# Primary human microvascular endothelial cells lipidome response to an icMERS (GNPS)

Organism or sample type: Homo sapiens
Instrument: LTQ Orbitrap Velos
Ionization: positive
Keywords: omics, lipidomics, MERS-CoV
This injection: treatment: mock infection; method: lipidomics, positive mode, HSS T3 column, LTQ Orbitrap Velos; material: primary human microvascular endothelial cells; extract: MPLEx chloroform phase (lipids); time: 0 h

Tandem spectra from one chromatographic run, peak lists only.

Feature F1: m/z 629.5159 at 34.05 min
strong (>30%): 517.396 629.521
medium (5-30%): 431.335 475.398 543.460
weak (<5%): 363.273 461.333 487.398 614.498

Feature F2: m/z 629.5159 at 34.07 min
strong (>30%): 517.415 518.381
medium (5-30%): 341.320 431.338 475.422 476.400 487.375 543.442
weak (<5%): 461.303

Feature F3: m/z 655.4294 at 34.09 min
strong (>30%): 637.680 638.405
medium (5-30%): 281.258 328.394 395.124 463.522 529.482 543.417 597.579 599.299 609.538 610.557 647.060
weak (<5%): 309.282 329.191 371.211 418.416 419.877 525.324 592.636 595.527 600.265 619.749

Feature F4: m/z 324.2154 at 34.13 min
strong (>30%): 279.166 307.341
medium (5-30%): 198.212 226.238 254.228 266.318 268.313 289.315 306.317
weak (<5%): 95.131 135.174 170.220

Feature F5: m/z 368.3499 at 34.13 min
strong (>30%): 350.340 368.354
medium (5-30%): 282.314 298.309 310.309 323.329 326.341 340.356
weak (<5%): 95.085 97.101 106.086 109.101 111.116 123.116 270.315 322.344

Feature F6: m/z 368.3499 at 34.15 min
strong (>30%): 350.373 368.348
medium (5-30%): 298.310 310.308 340.386 351.339
weak (<5%): 323.205

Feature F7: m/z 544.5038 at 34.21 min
strong (>30%): 405.363 432.372
medium (5-30%): 140.092 406.416 431.399 433.362 488.294 489.326 526.470 527.408

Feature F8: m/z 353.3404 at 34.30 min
strong (>30%): 109.101 123.116 149.132 353.336
medium (5-30%): 95.085 97.101 107.085 111.116 115.075 121.101 125.096 125.132 127.111 135.116 137.132 151.148 163.147 165.163 167.143 177.164 191.179 277.288 317.319 335.330 336.324
weak (<5%): 99.080 111.080 139.111 139.147 179.178 193.194 205.195 233.229 239.236 295.299

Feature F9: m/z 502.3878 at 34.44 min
strong (>30%): 347.176 391.202 447.264
medium (5-30%): 151.111 233.153 234.156 247.168 251.164 252.167 291.113 348.361 385.228 403.238 441.290
weak (<5%): 205.159 248.172 266.182 329.165 335.141

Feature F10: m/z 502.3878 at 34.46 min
strong (>30%): 447.266 486.426
medium (5-30%): 391.332 485.590

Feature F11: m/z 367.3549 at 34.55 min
strong (>30%): 349.351
medium (5-30%): 95.092 109.111 111.130 123.118 137.110 149.088 191.152 205.166 291.329 309.280 311.234 331.360
weak (<5%): 139.126 153.065 163.207 165.141 350.310

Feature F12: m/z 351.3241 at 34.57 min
strong (>30%): 95.085 97.101 109.101 113.059 123.117 137.132 141.091 151.148 165.127 165.163 183.138 333.314 351.322
medium (5-30%): 111.116 121.101 135.116 137.096 149.132 151.111 155.106 163.148 179.143 179.179 189.163 193.158 197.153 207.174 207.211 221.190 221.226 225.184 235.205 249.221 263.237 267.231 315.304

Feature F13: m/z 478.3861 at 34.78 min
strong (>30%): 460.555 461.369
medium (5-30%): 151.184 433.411
weak (<5%): 123.146 367.398 423.335

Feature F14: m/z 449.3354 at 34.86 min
strong (>30%): 431.435
medium (5-30%): 123.164 151.177 163.144 375.371 389.387 391.410 403.453
weak (<5%): 109.140 165.207

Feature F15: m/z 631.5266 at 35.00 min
strong (>30%): 631.530
medium (5-30%): 432.338 476.403 518.401 519.404
weak (<5%): 363.272 364.277 431.335 433.342 462.338 475.398 477.406 488.400 501.409 517.397 544.464 545.467 558.480 615.504 616.510

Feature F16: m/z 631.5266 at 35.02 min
strong (>30%): 518.511 519.420
medium (5-30%): 431.435 432.404 433.388 476.486 488.482 517.653 544.525 545.526

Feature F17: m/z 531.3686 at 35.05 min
strong (>30%): 475.244 513.350
medium (5-30%): 419.323 457.414 473.385 474.401 486.403 514.383
weak (<5%): 489.358

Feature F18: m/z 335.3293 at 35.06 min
strong (>30%): 335.332
medium (5-30%): 95.085 97.064 97.101 107.085 109.101 111.080 111.116 121.101 123.116 125.096 125.132 135.117 137.132 139.111 149.132 151.147 163.147 167.142 177.163 191.179 317.320
weak (<5%): 137.150 139.148 153.126 165.163 179.178 181.158 193.193 195.173 205.194 209.146 209.188 233.226 234.182 291.305

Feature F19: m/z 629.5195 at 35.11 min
strong (>30%): 517.396 629.521
medium (5-30%): 431.336 475.398 543.460
weak (<5%): 363.273 461.333 487.398 614.498

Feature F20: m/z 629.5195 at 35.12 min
strong (>30%): 517.438
medium (5-30%): 431.390 487.433 543.501
weak (<5%): 461.340

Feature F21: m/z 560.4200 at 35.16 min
strong (>30%): 473.250 515.304 542.472 543.393
medium (5-30%): 425.264 441.306 442.318 448.285 457.553 475.301 476.411 486.444 497.441 499.219 502.492 503.484 504.363 514.384 517.538 524.843 541.570
weak (<5%): 143.126 430.469 433.218 482.485 487.352

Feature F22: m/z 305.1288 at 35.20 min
strong (>30%): 249.091

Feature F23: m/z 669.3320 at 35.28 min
strong (>30%): 295.225 651.836 652.510
medium (5-30%): 277.348 340.085 425.303 606.555 609.614 610.605 611.755 624.739 650.661
weak (<5%): 549.416 593.858 623.539 634.536

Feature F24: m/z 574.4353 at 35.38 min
strong (>30%): 529.445 556.501 557.424
medium (5-30%): 227.238 255.255 293.105 366.944 461.492 462.317 472.985 475.486 500.422 505.489 511.442 514.502 515.441 516.364 517.504 518.361 528.816 537.380 539.271 555.617 558.454
weak (<5%): 229.184 267.139 463.473 474.458 498.479 542.425

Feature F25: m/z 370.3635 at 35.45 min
strong (>30%): 352.416
medium (5-30%): 314.379 334.407 335.372 353.350

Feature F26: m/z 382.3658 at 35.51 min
strong (>30%): 282.315 322.345 323.330 354.372 382.371
medium (5-30%): 284.294 312.325 340.356 352.357 364.353
weak (<5%): 97.101 109.101 123.117

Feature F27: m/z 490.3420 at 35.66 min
strong (>30%): 472.479 473.378
medium (5-30%): 329.257 378.364 434.307 455.425
weak (<5%): 445.484

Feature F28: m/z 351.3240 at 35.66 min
strong (>30%): 95.085 97.101 109.101 111.116 123.116 137.132 151.148 165.127 165.163 179.179 183.137 333.314 351.322
medium (5-30%): 113.059 121.101 123.080 137.096 141.091 149.132 151.111 155.106 163.148 179.143 189.164 193.158 193.194 197.153 207.174 207.210 221.190 221.226 235.205 249.220 263.236 267.231 315.304

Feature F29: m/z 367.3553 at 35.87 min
strong (>30%): 331.388 349.378
medium (5-30%): 95.111 97.126 109.137 123.094 125.118 137.129 149.099 151.171 163.198 177.161 191.201 205.241 291.303 293.334 309.360 311.211 350.430
weak (<5%): 139.153 153.129 283.258 297.321 321.324

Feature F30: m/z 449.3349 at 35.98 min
strong (>30%): 431.434
medium (5-30%): 109.071 123.097 137.172 151.150 389.392 391.475 403.442 413.504 432.474
weak (<5%): 291.275 295.250

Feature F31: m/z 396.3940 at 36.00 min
strong (>30%): 354.372 378.368 396.397
medium (5-30%): 284.348 298.352 323.391 327.331 350.358 368.436 379.388
weak (<5%): 123.135 151.131 268.242 308.221 337.361

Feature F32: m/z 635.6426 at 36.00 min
strong (>30%): 523.259 579.320
medium (5-30%): 184.072 467.196

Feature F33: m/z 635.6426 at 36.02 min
strong (>30%): 338.353
medium (5-30%): 298.280 579.325 580.363 618.412
weak (<5%): 617.458

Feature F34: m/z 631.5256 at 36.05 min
strong (>30%): 631.527
medium (5-30%): 432.338 433.341 476.402 518.399 519.401
weak (<5%): 364.276 431.335 462.335 475.397 477.404 488.401 489.404 517.396 544.463 545.466 557.471 558.478 615.502 616.506

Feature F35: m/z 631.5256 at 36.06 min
strong (>30%): 518.486 519.410
medium (5-30%): 431.369 432.390 433.363 488.459 517.527 544.502 545.508
weak (<5%): 476.475

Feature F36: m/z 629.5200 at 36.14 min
strong (>30%): 517.396 629.521
medium (5-30%): 431.335 475.398 543.460
weak (<5%): 363.273 461.333 487.398 614.498

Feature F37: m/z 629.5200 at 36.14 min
strong (>30%): 517.403
medium (5-30%): 431.358 461.357 487.406 543.435
weak (<5%): 518.068

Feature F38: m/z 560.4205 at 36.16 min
strong (>30%): 473.323 542.502 543.319
medium (5-30%): 417.154 419.990 430.418 476.286 498.349 502.493 503.611 515.485 524.442 525.514 541.439
weak (<5%): 474.350 504.405 514.469 532.561

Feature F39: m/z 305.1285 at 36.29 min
strong (>30%): 249.050

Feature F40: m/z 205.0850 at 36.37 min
strong (>30%): 149.119
medium (5-30%): 163.175 187.118
